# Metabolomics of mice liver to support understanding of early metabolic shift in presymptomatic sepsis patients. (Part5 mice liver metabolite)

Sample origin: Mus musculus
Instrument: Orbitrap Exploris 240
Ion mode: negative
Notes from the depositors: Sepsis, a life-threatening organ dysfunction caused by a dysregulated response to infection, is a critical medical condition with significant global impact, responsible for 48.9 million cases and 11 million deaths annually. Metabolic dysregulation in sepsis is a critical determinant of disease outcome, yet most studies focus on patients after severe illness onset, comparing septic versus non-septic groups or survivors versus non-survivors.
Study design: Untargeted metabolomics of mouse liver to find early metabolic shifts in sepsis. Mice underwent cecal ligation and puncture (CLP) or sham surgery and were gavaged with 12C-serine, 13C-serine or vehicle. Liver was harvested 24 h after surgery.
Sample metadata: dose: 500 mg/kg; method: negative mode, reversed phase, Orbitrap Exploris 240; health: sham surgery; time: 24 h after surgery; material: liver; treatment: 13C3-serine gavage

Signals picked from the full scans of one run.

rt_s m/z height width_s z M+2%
338 164.836 2.0e5 34 - -
338 153.900 9.0e4 13 - -
338 346.047 8.8e4 3 - -
338 336.018 8.0e4 3 - -
338 325.990 6.6e4 3 - -
338 348.120 4.9e4 3 - -
339 126.881 3.0e5 13 - -
339 128.878 1.9e5 13 - -
339 172.868 1.8e5 13 - -
339 187.861 1.7e5 12 - -
339 170.833 1.4e5 24 - -
339 189.858 1.1e5 12 - -
339 288.157 1.0e5 3 - -
339 432.003 8.9e4 3 - -
339 172.830 7.7e4 11 - -
339 511.793 6.8e4 12 - -
339 423.971 5.8e4 3 - -
339 442.032 5.7e4 3 - -
339 332.183 5.1e4 3 - -
340 185.845 1.3e5 12 - -
340 256.955 1.2e5 44 - -
340 415.231 9.4e4 3 - -
340 381.067 1.8e5 3 - -
340 388.173 1.4e5 3 - -
340 424.058 1.0e5 3 - -
340 414.029 9.7e4 3 - -
340 404.000 8.4e4 3 - -
340 332.172 7.8e4 3 - -
340 379.060 6.7e4 3 - -
340 317.126 6.0e4 3 - -
340 210.884 5.4e4 34 - -
340 393.128 4.7e4 3 - -
341 308.005 6.1e4 5 - -
341 272.162 5.7e4 4 - -
341 344.183 5.6e4 3 - -
342 187.109 2.6e5 3 - -
342 306.008 2.1e5 3 - -
342 316.036 2.0e5 3 - -
342 341.984 1.4e5 3 - -
342 360.178 9.9e4 3 - -
342 547.220 9.3e4 3 1 -
342 343.981 8.3e4 3 - -
342 220.129 7.0e4 3 - -
342 285.107 5.7e4 3 - -
342 168.836 9.4e4 12 - -
342 240.855 8.0e4 11 - -
343 246.098 1.5e5 3 - -
343 221.842 1.3e5 11 - -
343 921.966 1.1e5 3 2 -
343 255.822 7.2e4 10 - -
343 197.808 6.7e4 13 - -
343 332.183 6.2e4 3 - -
344 231.135 2.1e5 3 - -
344 207.837 1.8e5 11 - -
344 197.902 1.4e5 11 - -
344 193.877 1.0e5 12 - -
344 163.847 9.5e4 5 - -
344 346.162 9.4e4 3 - -
344 209.834 6.7e4 11 - -
344 223.902 6.1e4 11 - -
344 129.867 5.6e4 13 - -
344 328.827 5.6e4 12 - -
344 195.811 5.4e4 6 - -
344 265.851 5.3e4 11 - -
344 170.871 2.6e5 56 - -
344 211.918 2.2e5 11 - -
344 183.848 1.9e5 34 - -
344 239.903 1.8e5 13 - -
344 389.053 1.2e5 3 - -
344 379.024 1.0e5 3 - -
344 368.995 7.8e4 3 - -
344 344.055 6.3e4 3 - -
344 133.907 4.9e4 9 - -
344 275.880 4.9e4 11 - -
344 303.913 4.7e4 10 - -
345 229.874 2.3e5 11 - -
345 205.840 2.0e5 6 - -
345 219.845 2.0e5 11 - -
345 238.858 1.2e5 11 - -
345 167.928 1.1e5 11 - -
345 338.136 9.8e4 3 - -
345 231.871 9.6e4 11 - -
345 219.863 7.3e4 11 - -
345 371.266 7.2e4 3 - -
345 161.850 7.2e4 11 - -
345 213.915 6.7e4 11 - -
345 308.864 6.5e4 61 - -
345 248.904 6.3e4 7 - -
345 199.899 6.2e4 11 - -
345 243.890 6.1e4 11 - -
345 238.875 6.0e4 12 - -
345 148.879 4.9e4 11 - -
345 153.913 4.6e4 12 - -
345 453.787 4.6e4 29 - -
345 316.801 4.5e4 26 - -
345 210.867 4.5e4 11 - -
346 257.819 6.7e4 9 - -
346 201.889 6.3e4 11 - -
346 465.787 5.6e4 12 - -
346 727.342 5.3e4 3 - -
346 187.873 4.9e4 11 - -
346 213.873 4.7e4 6 - -
346 279.135 3.1e5 3 1 -
346 273.109 1.3e5 3 - -
346 277.120 7.8e4 5 - -
346 494.790 6.8e4 43 - -
347 358.198 2.0e5 6 - -
347 421.209 1.9e5 3 - -
347 290.115 6.6e4 3 - -
347 330.167 6.2e4 3 - -
348 272.023 3.2e5 3 - -
348 317.021 3.2e5 3 - -
348 281.099 3.0e5 3 - -
348 318.029 2.7e5 3 - -
348 288.067 1.8e5 3 - -
348 528.097 1.6e5 3 - -
348 254.080 1.5e5 3 - -
348 286.091 1.5e5 3 - -
348 461.173 1.5e5 3 - -
348 417.953 1.4e5 3 - -
348 378.945 1.3e5 4 - -
348 244.100 1.3e5 3 - -
348 380.942 1.3e5 3 - -
348 301.026 1.2e5 3 - -
348 304.996 1.1e5 3 - -
348 382.093 1.0e5 3 - -
348 386.016 9.8e4 3 - -
348 146.082 9.7e4 3 - -
348 402.980 9.7e4 3 - -
348 370.995 9.4e4 3 1 -
348 329.998 8.8e4 3 - -
348 366.982 8.6e4 3 - -
348 347.970 8.3e4 3 - -
348 353.967 7.6e4 3 - -
348 488.130 7.2e4 3 - -
348 335.019 7.1e4 3 - -
348 331.006 6.6e4 3 - -
348 351.970 6.2e4 3 - -
348 219.101 6.0e4 3 - -
348 346.962 6.0e4 3 - -
348 367.003 5.9e4 3 - -
348 269.020 5.9e4 3 - -
348 365.974 5.9e4 3 - -
348 256.077 5.5e4 3 - -
348 403.069 5.4e4 3 - -
348 355.965 5.0e4 3 - -
348 260.072 4.9e4 3 - -
348 380.183 2.3e5 3 - -
348 543.108 1.3e5 3 - -
348 507.132 9.9e4 3 - -
348 350.172 8.7e4 3 - -
348 407.924 7.5e4 3 - -
348 359.974 6.1e4 3 - -
348 331.162 5.8e4 3 - -
348 306.078 5.2e4 3 - -
348 466.223 5.0e4 2 - -
348 341.981 5.0e4 3 - -
348 242.062 4.9e4 3 - -
348 371.947 4.5e4 3 - -
349 385.008 8.7e4 4 - -
349 380.031 7.3e4 3 - -
349 350.136 5.2e4 3 - -
349 370.002 5.1e4 5 - -
350 286.177 1.1e5 5 - -
350 374.981 8.0e4 2 1 -
350 127.870 2.3e5 19 - -
350 332.032 1.5e5 3 - -
350 207.837 1.4e5 15 - -
350 322.003 1.2e5 3 - -
350 287.034 5.5e4 3 - -
350 210.950 4.6e4 43 - -
351 245.114 3.2e5 3 - -
351 366.016 2.2e5 3 - -
351 355.987 2.0e5 3 - -
351 345.958 1.4e5 2 - -
351 227.104 1.3e5 3 - -
351 549.235 1.0e5 3 - -
351 344.183 1.0e5 3 - -
351 657.359 7.0e4 3 - -
351 213.915 6.9e4 20 - -
351 298.141 5.9e4 3 - -
351 130.087 5.6e4 5 - -
351 509.124 4.7e4 3 - -
352 327.986 2.9e5 3 - -
352 371.230 2.4e5 3 - -
352 301.050 1.9e5 3 - -
352 502.173 1.9e5 2 - -
352 291.021 1.8e5 3 - -
352 300.042 1.4e5 3 - -
352 326.997 1.3e5 3 - -
352 290.013 1.0e5 3 - -
352 269.112 9.8e4 3 - -
352 317.094 7.0e4 3 - -
352 473.147 6.1e4 3 - -
352 369.037 6.0e4 3 - -
352 293.018 5.5e4 3 - -
352 318.149 5.4e4 3 - -
352 348.995 5.4e4 2 - -
352 334.023 4.7e4 3 - -
352 342.052 4.5e4 3 - -
